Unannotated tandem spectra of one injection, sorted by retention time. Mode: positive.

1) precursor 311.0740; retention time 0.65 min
No. m/z Abund
1 51.9869 4.8
2 60.0562 4.1
3 70.0655 11.6
4 72.0810 7.8
5 79.9562 4.3
6 84.0809 13.3
7 87.0439 5.4
8 91.8891 5.7
9 95.0604 6.5
10 114.0918 6.0
11 136.0762 6.2
12 195.1131 11.7
13 213.1238 6.4
14 218.0810 6.3
15 236.0916 7.2
16 260.0923 5.5
17 278.1024 6.0
18 307.2021 5.3
19 311.0736 100.0

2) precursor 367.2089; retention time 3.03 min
No. m/z Abund
1 83.0857 5.3
2 84.0809 5.6
3 95.0856 4.9
4 100.9538 5.0
5 109.0649 6.3
6 111.0807 6.0
7 123.0806 5.8
8 124.0761 5.3
9 144.1021 8.8
10 168.1017 6.7
11 180.1020 7.2
12 191.1073 8.0
13 194.8447 4.9
14 199.0035 5.4
15 210.1126 5.3
16 220.0037 11.0
17 223.9621 5.1
18 367.2088 100.0

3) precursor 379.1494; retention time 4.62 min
No. m/z Abund
1 89.0600 6.1
2 97.0647 10.0
3 104.0633 6.5
4 106.9506 10.5
5 133.1014 6.9
6 133.8213 7.2
7 137.0598 7.3
8 142.8902 7.8
9 192.9914 6.1
10 197.8059 6.1
11 254.7590 6.6
12 379.1493 100.0

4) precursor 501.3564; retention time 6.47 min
No. m/z Abund
1 63.9688 6.5
2 71.0857 7.3
3 90.9767 15.6
4 108.8484 5.9
5 129.0701 6.5
6 138.0857 7.8
7 161.0938 6.8
8 252.8774 8.2
9 280.0324 7.3
10 386.9686 7.7
11 439.9377 8.0
12 501.3550 100.0

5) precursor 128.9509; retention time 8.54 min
No. m/z Abund
1 77.9989 16.7
2 84.0445 5.1
3 84.0809 2.5
4 86.0064 6.4
5 87.0041 100.0
6 88.9526 2.3
7 96.0093 6.9
8 111.9685 3.7
9 113.9638 60.0

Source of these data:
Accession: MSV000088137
